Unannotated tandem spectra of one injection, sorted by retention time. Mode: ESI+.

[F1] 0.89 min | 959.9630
185.0832 <31>
277.1742 <34>
287.0821 <26>
355.0566 <24>
355.8971 <21>
434.9201 <15>
463.1216 <20>
469.9221 <23>
472.7825 <18>
509.0767 <21>
522.4597 <27>
591.1127 <21>
697.9182 <16>
713.9531 <20>
719.9351 <26>
783.0280 <31>
791.7455 <22>
809.7557 <21>
825.9766 <17>
958.0012 <13>
958.1136 <21>
959.9692 <100>

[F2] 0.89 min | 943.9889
84.0437 <24>
228.1123 <21>
271.9604 <18>
278.9530 <16>
347.8520 <16>
413.1035 <18>
463.2544 <21>
485.0514 <30>
625.1107 <17>
658.9911 <14>
676.0518 <16>
736.1307 <16>
737.5677 <21>
749.6265 <29>
784.8613 <15>
787.2160 <18>
799.4980 <20>
829.9854 <22>
902.9761 <17>
913.6827 <15>
921.9974 <15>
943.9817 <100>

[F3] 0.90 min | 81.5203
79.0177 <100>

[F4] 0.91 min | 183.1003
74.9512 <10>
97.9674 <15>
98.9767 <13>
117.9812 <9>
123.0079 <8>
123.0458 <13>
123.0785 <9>
125.0617 <12>
139.0242 <9>
141.9587 <25>
143.9610 <12>
143.9958 <14>
145.9271 <9>
148.1158 <9>
159.9695 <25>
160.0584 <9>
161.0621 <9>
162.0157 <9>
162.0563 <11>
165.0009 <9>
165.0556 <13>
183.1000 <100>

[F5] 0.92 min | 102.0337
79.0174 <100>
84.9623 <14>
88.0231 <61>
97.0274 <17>
100.0328 <21>

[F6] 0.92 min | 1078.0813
134.0984 <13>
157.0840 <100>
158.0936 <22>
166.0430 <9>
183.1012 <12>
228.1174 <12>
231.0727 <7>
554.9385 <9>
559.9569 <7>
582.4015 <7>
610.8671 <9>
638.3062 <11>
659.0729 <7>
705.5945 <13>
723.0089 <9>
746.4532 <11>
780.8576 <10>
857.9508 <8>
864.8550 <11>
968.7821 <8>
1007.2911 <9>
1053.8063 <9>

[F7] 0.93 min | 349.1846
107.0861 <11>
114.0924 <11>
153.0588 <14>
185.0833 <12>
188.0927 <9>
205.0991 <12>
217.1193 <17>
219.0827 <16>
252.8902 <14>
256.0491 <16>
265.0793 <14>
283.0599 <18>
289.1732 <9>
290.0945 <15>
302.1526 <9>
310.1793 <11>
325.1508 <17>
327.8443 <13>
331.1752 <11>
334.1481 <13>
347.2028 <10>
349.1830 <100>

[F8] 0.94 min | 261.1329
105.0385 <10>
117.0708 <9>
120.0809 <9>
132.0992 <17>
151.0759 <9>
180.1189 <9>
180.9960 <10>
194.0125 <9>
198.0820 <10>
200.0493 <8>
204.0261 <11>
209.0693 <10>
214.1617 <10>
233.9709 <9>
238.9963 <9>
239.1471 <12>
240.0250 <8>
243.1346 <9>
244.1123 <9>
245.0835 <10>
251.0769 <11>
261.1322 <100>

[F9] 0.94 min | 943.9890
157.0787 <15>
203.0528 <20>
216.9083 <10>
237.1446 <16>
297.0132 <19>
384.2115 <11>
391.9153 <10>
421.9036 <15>
446.0265 <14>
460.8760 <6>
517.5946 <7>
576.8579 <16>
578.8050 <24>
615.7171 <16>
657.0411 <15>
688.5388 <7>
705.4996 <21>
750.9570 <14>
790.0219 <16>
825.1592 <17>
942.2067 <7>
943.9981 <100>

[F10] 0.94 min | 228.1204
105.0324 <27>
110.0754 <47>
112.9939 <30>
116.0673 <31>
117.0363 <28>
121.1038 <41>
128.1124 <35>
129.9639 <34>
132.1054 <30>
135.1202 <32>
145.9536 <36>
151.0783 <33>
171.0607 <30>
173.1311 <33>
175.0428 <41>
183.1157 <30>
183.1497 <33>
204.9716 <66>
206.9967 <29>
211.1131 <29>
216.0649 <39>
228.1235 <100>

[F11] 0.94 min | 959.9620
157.0836 <22>
197.0934 <33>
299.9461 <27>
324.0071 <26>
324.2830 <26>
391.0963 <38>
460.9016 <26>
470.0387 <32>
543.9896 <22>
593.9421 <38>
631.4814 <23>
656.9952 <28>
666.5127 <26>
690.4149 <26>
690.8752 <29>
731.9628 <26>
757.4775 <33>
818.1651 <22>
849.9369 <28>
940.9914 <26>
957.9844 <34>
959.9642 <100>

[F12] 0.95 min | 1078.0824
154.0997 <14>
157.0830 <100>
276.9192 <10>
287.1260 <12>
458.0988 <15>
515.9252 <10>
556.8437 <13>
574.9904 <15>
575.2911 <10>
601.1764 <9>
625.4444 <11>
657.7045 <17>
661.4716 <12>
684.9662 <10>
708.7332 <12>
802.4329 <11>
803.0813 <14>
809.9598 <9>
825.9540 <11>
943.9926 <10>
1044.9868 <10>
1057.9260 <11>

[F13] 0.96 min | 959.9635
249.1410 <29>
346.9802 <32>
354.0072 <33>
362.6987 <24>
395.8650 <33>
406.8975 <27>
415.9195 <24>
450.0957 <25>
458.8314 <26>
475.9293 <25>
533.9907 <32>
545.9393 <36>
583.4055 <32>
619.4013 <28>
654.8489 <32>
694.6043 <25>
758.9731 <32>
895.6705 <28>
934.9808 <25>
957.9697 <60>
958.0962 <26>
959.9639 <100>

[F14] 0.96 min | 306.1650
97.1045 <55>
102.0562 <56>
103.0389 <49>
129.0647 <49>
132.1037 <91>
133.1023 <54>
147.0797 <100>
155.1192 <50>
175.0742 <59>
176.0764 <46>
201.1259 <50>
222.0946 <73>
224.0505 <54>
228.1263 <49>
233.0523 <49>
239.0115 <61>
259.0706 <48>
261.1087 <57>
266.9939 <51>
277.0648 <54>
288.1577 <84>
306.1658 <54>

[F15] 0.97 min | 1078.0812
144.1725 <25>
157.0842 <100>
158.0891 <14>
203.0611 <12>
299.1364 <14>
332.0340 <13>
417.0120 <11>
423.8637 <11>
499.8861 <18>
527.8458 <23>
543.4741 <11>
571.9874 <11>
602.9047 <12>
822.0573 <29>
829.8361 <15>
907.9584 <12>
945.0184 <12>
949.0729 <18>
960.0610 <17>
1009.0095 <14>
1038.9730 <12>
1061.9750 <16>

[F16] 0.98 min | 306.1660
125.0336 <19>
132.1029 <24>
147.0764 <61>
147.1196 <20>
158.9976 <21>
175.0726 <100>
176.0711 <51>
178.0892 <21>
183.1146 <20>
188.1281 <20>
192.9604 <19>
219.1334 <40>
229.1163 <21>
246.0283 <19>
249.0562 <21>
252.9946 <24>
265.0080 <19>
266.2341 <19>
282.9895 <20>
288.1535 <30>
303.1877 <23>
306.1656 <98>

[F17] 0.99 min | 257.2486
111.0412 <42>
125.0959 <57>
133.0839 <61>
135.0750 <64>
135.1143 <39>
149.1324 <50>
152.0338 <49>
154.0255 <53>
154.1317 <51>
157.0848 <40>
177.0655 <55>
178.9534 <48>
187.1685 <39>
194.9588 <61>
196.9117 <40>
199.1916 <56>
214.9575 <50>
215.2027 <42>
223.1310 <50>
236.1617 <53>
238.9931 <50>
239.1516 <100>

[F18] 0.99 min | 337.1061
97.9911 <34>
132.9531 <27>
139.0382 <35>
151.0415 <82>
153.0489 <33>
173.0472 <37>
205.0997 <46>
217.0606 <45>
223.1102 <67>
238.1109 <54>
245.0054 <17>
250.2449 <25>
262.1001 <39>
279.0726 <32>
290.0944 <36>
292.0128 <33>
296.8724 <29>
299.0986 <37>
316.1241 <36>
319.2990 <43>
335.2221 <28>
337.1017 <100>

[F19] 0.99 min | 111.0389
79.0180 <45>
81.9225 <12>
82.9616 <19>
88.0235 <100>
99.0108 <56>
100.0089 <62>
100.0316 <55>
100.9626 <16>

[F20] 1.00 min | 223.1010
81.9910 <16>
90.9946 <6>
97.9950 <59>
120.0754 <50>
129.9843 <47>
135.0727 <22>
148.0359 <30>
159.9702 <86>
163.0306 <41>
165.0161 <66>
165.0519 <60>
166.0840 <50>
167.0652 <66>
182.9861 <100>
191.1539 <19>
200.1337 <69>
200.9736 <59>
205.2023 <47>
206.1413 <43>
207.1341 <41>
218.0587 <20>
223.0993 <37>

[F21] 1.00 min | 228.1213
95.0058 <15>
99.0420 <20>
112.9918 <15>
116.9507 <17>
117.0751 <15>
118.0855 <17>
126.0639 <16>
128.9834 <17>
145.9590 <16>
151.0710 <16>
156.1198 <16>
157.1011 <16>
159.9980 <33>
162.0031 <15>
165.9610 <16>
166.1071 <17>
169.0818 <24>
181.1165 <20>
181.9585 <16>
198.2490 <16>
211.1376 <20>
228.1206 <100>

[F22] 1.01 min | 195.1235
88.0366 <28>
89.0591 <32>
118.9995 <34>
120.0439 <67>
130.0229 <25>
133.0822 <25>
135.0497 <23>
136.0762 <27>
138.0497 <32>
138.1690 <31>
148.9770 <31>
151.0371 <33>
153.0146 <24>
153.0564 <32>
155.0300 <26>
166.9933 <36>
167.0653 <24>
177.1185 <46>
177.9618 <25>
179.1133 <26>
180.0387 <29>
195.1219 <100>

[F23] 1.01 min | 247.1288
101.0566 <39>
116.0737 <64>
132.1672 <20>
143.1064 <58>
146.0690 <63>
154.0429 <72>
159.0253 <47>
166.0815 <57>
166.1662 <42>
186.1326 <70>
187.0923 <46>
199.9818 <48>
201.1243 <81>
203.9869 <52>
212.0844 <63>
228.0723 <66>
229.1075 <44>
230.1207 <19>
230.1932 <74>
232.0237 <25>
237.0282 <59>
247.1275 <100>

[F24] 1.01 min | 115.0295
97.9951 <100>
110.0744 <33>

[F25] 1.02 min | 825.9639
167.0318 <11>
221.9406 <11>
245.8927 <11>
254.9231 <12>
326.9478 <11>
355.9198 <11>
385.3398 <10>
385.8791 <9>
419.9436 <15>
435.4351 <11>
507.0761 <11>
559.9429 <10>
581.9422 <16>
583.9262 <10>
585.0319 <11>
598.4761 <12>
653.5056 <11>
665.9425 <9>
693.9475 <20>
716.0264 <11>
790.7437 <9>
825.9611 <100>

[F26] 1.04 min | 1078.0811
157.0854 <100>
158.0868 <20>
267.1638 <9>
291.9109 <20>
336.9298 <8>
365.0907 <11>
376.0321 <8>
463.5631 <14>
533.0808 <12>
729.4720 <8>
786.9930 <9>
823.4451 <12>
833.0158 <8>
842.3646 <10>
860.0160 <10>
877.0073 <12>
922.8198 <8>
933.4790 <14>
943.9425 <8>
944.0193 <15>
959.9630 <8>
986.9675 <9>

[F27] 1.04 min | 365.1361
99.1153 <87>
131.0029 <70>
149.0645 <63>
164.9523 <72>
167.0344 <75>
186.0838 <64>
186.9209 <100>
187.0270 <98>
188.0767 <66>
207.1228 <69>
215.1532 <85>
224.1639 <81>
230.1298 <73>
231.0546 <75>
233.0745 <69>
237.0803 <70>
251.1494 <76>
272.8606 <70>
281.0712 <70>
289.0414 <64>
292.1184 <72>
348.1158 <66>

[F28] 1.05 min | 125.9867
79.0161 <40>
84.9580 <100>
96.9928 <37>
97.0320 <27>
108.9933 <35>
109.0681 <30>
113.0382 <39>
115.9621 <33>
116.0500 <42>
124.0053 <38>
124.0334 <49>

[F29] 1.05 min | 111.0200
79.0196 <52>
87.0039 <45>
88.0010 <60>
88.0217 <100>
91.0079 <45>
91.0231 <56>
97.0261 <20>
97.9860 <56>
99.9870 <61>
100.0089 <47>
100.0343 <69>
102.0312 <64>
103.0086 <61>
109.0182 <57>

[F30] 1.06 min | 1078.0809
157.0828 <100>
158.0866 <18>
280.8608 <9>
316.8356 <8>
317.0234 <9>
379.8971 <7>
443.0888 <8>
469.0292 <13>
491.9351 <9>
508.1922 <8>
518.1422 <9>
567.9961 <6>
618.6733 <7>
624.8318 <7>
647.1304 <11>
734.0583 <8>
797.8778 <8>
833.2736 <7>
888.9229 <8>
920.4264 <8>
945.0182 <6>
975.8500 <8>

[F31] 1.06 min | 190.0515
101.1066 <29>
109.1014 <33>
119.0689 <31>
128.9855 <35>
143.0967 <31>
143.1134 <32>
144.0530 <32>
146.0589 <34>
147.0664 <30>
147.9027 <30>
150.0135 <32>
162.0536 <33>
162.9695 <35>
163.9441 <39>
165.0544 <28>
165.9660 <28>
168.0235 <41>
171.1022 <63>
172.0355 <31>
173.0446 <31>
180.0733 <47>
190.0513 <100>

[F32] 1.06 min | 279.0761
119.0862 <54>
121.0336 <66>
140.9644 <46>
145.0292 <59>
146.9795 <46>
149.0282 <60>
160.9862 <44>
163.0394 <67>
165.0570 <47>
166.0819 <49>
192.0188 <54>
197.0150 <47>
201.0553 <54>
207.0710 <45>
213.1347 <47>
219.0549 <100>
225.0585 <65>
233.0693 <96>
251.0816 <69>
253.0452 <40>
277.1325 <47>
279.0780 <61>

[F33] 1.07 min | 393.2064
149.0206 <92>
188.0817 <63>
205.1025 <82>
217.0347 <69>
223.1131 <83>
225.1123 <65>
231.9931 <63>
239.2300 <72>
242.0766 <68>
245.0957 <77>
255.0468 <98>
279.1191 <83>
301.3642 <72>
303.1877 <72>
310.0249 <65>
325.1578 <71>
326.2030 <77>
336.0643 <63>
351.9992 <63>
356.8400 <77>
372.9200 <92>
378.2735 <100>

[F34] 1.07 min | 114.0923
76.0649 <6>
86.0590 <2>
91.0763 <7>
96.9928 <6>
97.0653 <5>
97.9910 <5>
104.9976 <5>
105.0343 <1>
109.8719 <3>
114.0922 <100>

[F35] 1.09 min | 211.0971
125.9866 <52>
133.0816 <50>
145.9294 <52>
146.0352 <33>
149.0576 <39>
149.0789 <42>
151.0023 <37>
164.9343 <41>
167.0673 <38>
168.0699 <46>
171.0501 <44>
178.0599 <47>
183.1199 <44>
186.9316 <34>
188.9725 <53>
193.1124 <45>
193.9125 <49>
195.0171 <40>
195.1216 <100>
200.0463 <48>
205.0512 <48>
209.0547 <33>

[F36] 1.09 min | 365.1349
97.0268 <72>
160.0885 <54>
183.1038 <52>
205.1053 <46>
210.8859 <42>
210.9871 <48>
218.1791 <59>
234.0773 <45>
252.1310 <62>
253.1496 <54>
318.9256 <67>
319.2242 <41>
321.1294 <77>
322.9211 <66>
323.1977 <48>
323.2227 <53>
326.1382 <58>
339.2239 <55>
342.7704 <45>
345.1881 <43>
346.0687 <41>
365.1376 <100>

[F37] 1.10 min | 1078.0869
153.0489 <13>
157.0850 <100>
158.0954 <17>
159.0879 <11>
306.8617 <12>
365.1095 <12>
367.8718 <13>
404.9447 <12>
538.2717 <11>
540.1203 <10>
564.3309 <15>
575.8399 <11>
611.0244 <12>
653.9326 <13>
740.2834 <13>
753.8772 <10>
799.0703 <11>
837.4039 <12>
849.6173 <12>
863.5150 <15>
916.8557 <11>
944.9817 <14>

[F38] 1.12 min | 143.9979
84.9590 <30>
85.0318 <42>
89.0816 <5>
92.0666 <45>
97.0653 <49>
101.0625 <39>
114.0540 <41>
114.9570 <28>
122.0180 <91>
125.0951 <69>
125.9848 <100>
126.0392 <36>
127.0781 <47>
127.1185 <40>
142.0298 <46>

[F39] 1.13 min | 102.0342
79.0184 <100>
83.0631 <4>
84.9592 <40>
88.0236 <48>
88.9727 <2>
91.0254 <12>
91.0592 <2>
97.0284 <14>
100.0355 <26>
102.0312 <8>

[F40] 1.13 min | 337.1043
133.1114 <32>
139.0358 <46>
157.0162 <59>
157.0891 <42>
181.0414 <31>
182.0470 <42>
199.0286 <41>
219.1090 <44>
221.1465 <54>
223.0910 <44>
249.1221 <39>
264.0627 <51>
269.0242 <28>
279.1357 <31>
290.1183 <40>
292.1181 <32>
311.1929 <37>
313.2184 <46>
319.0393 <42>
325.8149 <38>
335.1819 <42>
337.1047 <100>

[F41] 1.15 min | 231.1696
85.0501 <39>
86.0969 <51>
95.0581 <34>
95.0833 <31>
114.9719 <36>
117.9530 <33>
118.0885 <36>
125.0958 <34>
130.9594 <44>
162.9669 <34>
185.0181 <41>
188.1133 <32>
188.9611 <36>
189.1092 <35>
190.0876 <31>
205.0625 <44>
207.9654 <40>
212.0812 <36>
215.0244 <42>
215.1237 <31>
223.0505 <32>
231.1723 <100>

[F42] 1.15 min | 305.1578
130.0694 <15>
144.9692 <18>
145.0459 <13>
148.1108 <12>
167.0702 <11>
175.0689 <12>
181.0466 <10>
187.0349 <11>
193.0681 <13>
199.0594 <9>
219.1258 <19>
220.0704 <11>
245.0208 <12>
245.0540 <14>
245.0925 <15>
273.1792 <17>
277.0248 <11>
277.0745 <11>
281.0007 <12>
281.0308 <11>
281.0575 <12>
305.1551 <100>

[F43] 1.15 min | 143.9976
84.9599 <54>
104.0027 <22>
107.0873 <40>
122.0186 <33>
123.0364 <40>
125.0935 <39>
125.1075 <48>
125.9845 <100>
126.0012 <17>
126.0950 <18>
127.0422 <34>
132.0343 <33>
143.9987 <71>

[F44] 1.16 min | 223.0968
97.9701 <24>
105.0322 <22>
109.0930 <22>
120.0817 <48>
141.0116 <27>
141.9570 <41>
159.9701 <31>
161.0493 <20>
166.0899 <47>
177.1042 <29>
180.1213 <26>
181.1002 <26>
183.0990 <30>
185.9749 <21>
191.0546 <34>
195.1199 <22>
199.9533 <26>
201.1484 <21>
202.1149 <32>
207.1396 <22>
208.7612 <25>
223.0953 <100>

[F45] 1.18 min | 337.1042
166.0864 <39>
216.0530 <19>
223.0952 <31>
225.1108 <48>
233.0705 <30>
235.0282 <36>
237.0892 <32>
245.0676 <48>
262.9255 <38>
263.0707 <64>
267.1147 <33>
277.0879 <41>
286.1385 <37>
286.2126 <31>
300.9565 <50>
302.9555 <40>
305.9767 <26>
308.1669 <44>
319.1139 <27>
331.1424 <29>
331.2257 <26>
337.1029 <100>

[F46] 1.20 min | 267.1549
98.9826 <24>
109.0972 <16>
110.0681 <8>
112.9747 <24>
122.9813 <30>
155.0423 <17>
171.1126 <21>
175.1190 <25>
182.0765 <23>
192.9825 <22>
203.8929 <16>
207.8708 <18>
215.0975 <28>
216.0560 <22>
227.0754 <21>
227.1611 <19>
237.1659 <27>
247.8233 <13>
249.1410 <16>
250.1472 <23>
251.1138 <20>
267.1550 <100>

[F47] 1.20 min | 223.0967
95.0892 <49>
97.9930 <39>
102.9460 <26>
111.1167 <21>
113.0742 <33>
114.0881 <33>
120.0784 <26>
137.0226 <23>
160.0306 <34>
165.0493 <38>
166.0854 <23>
166.9134 <21>
180.9878 <27>
190.0108 <24>
190.1480 <36>
191.9526 <41>
192.8940 <33>
198.9725 <23>
201.0582 <28>
207.1369 <25>
213.0998 <44>
223.0978 <100>

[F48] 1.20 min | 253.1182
120.0793 <27>
121.0380 <16>
139.0452 <12>
141.0897 <47>
166.0871 <28>
171.1777 <23>
184.9830 <25>
186.0320 <45>
198.9978 <12>
207.1181 <48>
211.9538 <26>
213.9257 <27>
214.0218 <27>
229.9919 <32>
230.9153 <33>
230.9485 <28>
235.0497 <37>
235.1054 <27>
235.1748 <22>
240.1266 <25>
246.1313 <29>
253.1186 <100>

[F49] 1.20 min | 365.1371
165.0187 <26>
169.1320 <22>
177.0575 <27>
183.0957 <24>
185.1238 <30>
188.0704 <26>
193.0323 <23>
221.0784 <28>
223.0953 <22>
273.0313 <20>
280.8908 <28>
285.0623 <24>
289.0310 <21>
290.0977 <36>
314.0891 <21>
334.9488 <22>
342.1628 <22>
345.0476 <27>
345.4063 <23>
348.9143 <26>
359.2275 <22>
365.1373 <100>

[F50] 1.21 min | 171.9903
84.9621 <33>
88.0178 <56>
101.0545 <30>
109.1035 <64>
109.9282 <62>
114.0959 <47>
125.9847 <60>
128.0177 <37>
130.0069 <55>
131.0005 <43>
132.0034 <61>
137.0948 <52>
143.0729 <44>
144.9885 <44>
150.0151 <60>
153.0267 <42>
153.0587 <49>
153.0883 <42>
154.8664 <6>
155.1027 <100>
162.0080 <44>
170.0677 <49>

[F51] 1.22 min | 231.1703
85.0281 <34>
86.0966 <69>
86.1162 <44>
100.0586 <36>
132.1030 <29>
143.9622 <44>
144.0076 <32>
146.9578 <44>
149.0497 <37>
157.1109 <33>
163.0418 <37>
166.1069 <33>
176.9727 <31>
184.0502 <34>
185.1725 <39>
188.1250 <35>
190.9639 <29>
200.0378 <43>
215.2084 <29>
217.1484 <36>
229.0891 <38>
231.1718 <100>

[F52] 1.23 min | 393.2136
120.0830 <50>
129.0262 <53>
147.0784 <38>
149.0205 <37>
213.0445 <32>
233.0188 <42>
233.0765 <33>
249.8450 <33>
251.1586 <32>
258.1327 <40>
268.2739 <35>
282.1964 <35>
332.0302 <36>
335.2620 <43>
337.4081 <38>
342.9730 <35>
347.1939 <46>
348.1005 <35>
350.1755 <42>
351.0624 <37>
371.0888 <33>
393.2120 <100>

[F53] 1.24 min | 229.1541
84.0418 <19>
86.0983 <15>
89.0421 <14>
97.9902 <15>
112.1111 <16>
115.0808 <21>
118.0890 <18>
142.0866 <14>
143.9996 <16>
156.9637 <15>
169.0853 <16>
184.1258 <19>
184.9964 <18>
188.9095 <16>
193.0847 <15>
199.0650 <16>
202.9022 <21>
209.9476 <17>
209.9793 <15>
210.1610 <17>
221.0606 <21>
229.1577 <100>

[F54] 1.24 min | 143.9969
79.0567 <56>
84.9605 <58>
97.0300 <24>
97.0613 <77>
97.1006 <12>
99.0815 <57>
99.9870 <65>
104.0113 <66>
115.9621 <33>
118.0481 <48>
122.0225 <56>
123.0320 <64>
124.0740 <63>
125.0936 <55>
125.9887 <100>
126.0660 <56>
127.0354 <49>
131.9818 <65>
143.9980 <54>

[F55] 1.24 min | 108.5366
87.0013 <100>
98.9330 <10>
99.0082 <42>

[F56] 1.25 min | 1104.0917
158.0828 <17>
175.9917 <21>
180.0999 <21>
181.0815 <21>
183.0987 <100>
184.0961 <18>
185.1047 <15>
243.1087 <22>
254.9323 <14>
383.9380 <25>
435.9372 <19>
475.9897 <21>
532.9974 <22>
565.9533 <21>
677.9205 <18>
789.5287 <18>
810.9786 <15>
921.9663 <17>
922.0207 <16>
943.9731 <27>
945.0148 <18>
945.9968 <18>

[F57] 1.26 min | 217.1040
86.0977 <10>
97.0633 <8>
112.0859 <8>
128.9854 <15>
130.0977 <10>
138.9911 <12>
144.0052 <9>
154.9307 <10>
163.0736 <9>
164.9086 <9>
174.9873 <8>
183.0175 <11>
183.1041 <13>
184.1177 <10>
189.0709 <9>
193.0091 <15>
193.0460 <9>
195.0532 <10>
199.1324 <10>
204.0548 <12>
215.2550 <9>
217.1037 <100>

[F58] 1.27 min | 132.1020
86.0957 <100>
93.0335 <19>
102.0272 <50>
109.0639 <42>
111.0154 <98>
112.0184 <53>
113.0572 <50>
113.9626 <42>
114.0242 <52>
114.1077 <40>
115.0381 <49>
115.0723 <55>
115.9642 <46>
116.0649 <40>
120.8453 <18>
121.1080 <14>
127.0489 <34>

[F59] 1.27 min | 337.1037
89.0609 <18>
112.0500 <31>
141.9562 <19>
147.0084 <21>
156.0052 <24>
157.0784 <20>
164.9163 <27>
179.0731 <22>
190.9969 <21>
199.0622 <16>
209.9187 <26>
267.0626 <34>
271.1108 <16>
290.0535 <27>
293.1837 <23>
309.1353 <19>
313.2042 <20>
317.2217 <27>
321.1435 <20>
335.1235 <22>
335.2073 <18>
337.1073 <100>

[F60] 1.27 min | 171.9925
88.0113 <46>
93.0738 <54>
95.0503 <55>
104.0494 <46>
109.1096 <40>
111.0495 <58>
113.0572 <58>
119.0188 <60>
125.0201 <59>
125.0928 <65>
125.9891 <69>
128.9990 <49>
131.9383 <37>
131.9589 <63>
132.0037 <100>
135.0240 <25>
144.0004 <40>
148.0285 <57>
150.0132 <55>
155.1017 <47>
157.0261 <66>
163.1194 <40>

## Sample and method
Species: Homo sapiens
MS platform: maXis
Study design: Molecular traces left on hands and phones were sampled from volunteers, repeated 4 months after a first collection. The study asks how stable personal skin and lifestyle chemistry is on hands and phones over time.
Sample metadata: method: maXis Impact, ESI positive; extract: ethanol-water (1:1); time: 4 months after first collection (Time2); material: hand skin swab
Data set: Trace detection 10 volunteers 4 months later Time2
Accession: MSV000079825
